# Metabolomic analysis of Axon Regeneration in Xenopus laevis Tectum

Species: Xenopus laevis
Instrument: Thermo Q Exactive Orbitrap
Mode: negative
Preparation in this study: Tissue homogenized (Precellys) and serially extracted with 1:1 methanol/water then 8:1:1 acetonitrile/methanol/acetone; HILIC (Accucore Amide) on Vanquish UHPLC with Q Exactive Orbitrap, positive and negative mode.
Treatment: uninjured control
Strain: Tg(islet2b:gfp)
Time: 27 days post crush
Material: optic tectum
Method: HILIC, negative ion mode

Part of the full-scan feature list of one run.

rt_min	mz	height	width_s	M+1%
14.65	240.0644	1.7e3	9	-
14.65	208.9343	1.5e3	15	-
14.69	94.9893	1.1e4	4	-
14.69	96.9864	5.1e3	6	-
14.76	219.8552	3.7e4	4	-
14.76	162.8383	3.7e4	4	-
14.76	188.8971	3.4e4	4	-
14.76	161.8415	3.3e4	4	-
14.76	159.8444	3.3e4	4	-
14.76	136.8622	3.0e4	4	-
14.76	207.8365	3.0e4	4	-
14.76	221.8523	3.0e4	4	-
14.76	123.9011	2.4e4	4	-
14.76	144.9226	2.4e4	4	-
14.76	128.9586	2.2e4	3	-
14.76	162.8417	2.1e4	4	-
14.76	381.1606	2.1e4	4	-
14.76	259.8165	2.0e4	4	-
14.76	148.0066	1.9e4	4	-
14.76	164.8388	1.8e4	4	-
14.76	421.2273	1.7e4	3	-
14.76	135.9701	1.4e4	4	-
14.76	167.9311	1.4e4	4	-
14.76	142.9090	1.4e4	4	-
14.76	119.9459	1.3e4	4	-
14.76	166.9149	1.3e4	4	-
14.76	127.0003	1.3e4	3	-
14.76	136.8610	1.2e4	4	-
14.76	164.8354	1.2e4	4	-
14.76	116.0029	1.1e4	4	-
14.76	200.1190	1.1e4	4	-
14.76	214.1347	1.0e4	4	-
14.76	248.9607	1.0e4	3	-
14.76	153.8678	1.0e4	4	-
14.76	163.8385	9.2e3	4	-
14.76	168.9119	8.9e3	4	-
14.76	209.8335	8.7e3	4	-
14.76	203.7988	8.6e3	4	-
14.76	125.8981	7.8e3	4	-
14.76	164.8372	7.8e3	4	-
14.76	173.0844	7.5e3	4	-
14.76	280.0705	7.2e3	4	-
14.76	155.8648	7.0e3	4	-
14.76	171.8313	6.9e3	5	-
14.76	117.9999	6.9e3	4	-
14.76	155.8734	6.2e3	5	-
14.76	250.1118	6.1e3	9	-
14.76	231.9317	5.9e3	3	-
14.76	115.9196	5.9e3	4	-
14.76	150.8858	5.8e3	5	-
14.76	146.9651	5.8e3	6	-
14.76	177.8442	5.7e3	6	-
14.76	222.0802	5.3e3	4	-
14.76	118.9297	5.3e3	4	-
14.76	199.0351	5.3e3	3	-
14.76	240.0048	5.1e3	7	-
14.76	194.9883	5.0e3	7	-
14.76	230.0073	5.0e3	4	-
14.76	70.9448	4.7e3	8	-
14.76	206.0126	4.7e3	4	-
14.76	158.9383	4.6e3	6	-
14.76	138.8592	4.5e3	8	-
14.76	72.9418	4.1e3	4	-
14.76	231.0710	4.0e3	5	-
14.76	137.8909	3.9e3	12	-
14.76	228.9941	3.8e3	4	-
14.76	242.0019	3.7e3	4	-
14.76	164.8992	3.5e3	5	-
14.76	298.0968	3.4e3	7	-
14.76	244.9855	3.3e3	23	-
14.76	184.0190	3.0e3	13	-
14.76	307.9904	2.6e3	9	-
14.76	339.2003	2.5e3	14	-
14.76	117.0183	1.6e3	9	-
14.77	180.9725	2.2e4	3	-
14.77	107.9927	9.8e3	4	-
14.77	94.9893	8.0e3	4	-
14.77	88.0028	2.8e3	13	-
14.84	84.9499	4.3e4	6	-
14.84	105.0182	3.9e4	5	-
14.84	257.8193	2.5e4	6	-
14.84	134.8640	2.5e4	7	-
14.84	193.8151	2.5e4	3	-
14.84	255.8223	2.3e4	6	-
14.84	92.9268	2.2e4	8	-
14.84	160.8412	2.0e4	6	-
14.84	92.0058	2.0e4	5	-
14.84	159.8443	1.6e4	7	-
14.84	94.9239	1.4e4	5	-
14.84	205.8393	1.4e4	6	-
14.84	161.8414	1.3e4	6	-
14.84	164.8387	1.2e4	6	-
14.84	207.8364	1.2e4	7	-
14.84	219.8551	1.0e4	5	-
14.84	221.8522	1.0e4	7	-
14.84	196.8109	8.9e3	7	-
14.84	123.9010	8.9e3	6	-
14.84	119.9459	6.0e3	7	-
14.84	94.9893	5.9e3	5	-
14.84	164.8354	5.5e3	8	-
14.84	166.8344	5.4e3	5	-
14.88	132.8668	3.8e4	5	-
14.88	173.0907	2.4e4	7	-
14.88	188.8970	2.0e4	6	-
14.88	258.0467	1.7e4	5	-
14.88	144.9225	8.4e3	7	-
14.88	148.0065	8.1e3	6	-
14.88	421.2271	7.1e3	6	-
14.88	142.9089	5.8e3	6	-
14.88	119.0339	5.8e3	6	-
14.88	182.0220	5.7e3	6	-
14.90	136.8908	9.3e3	6	-
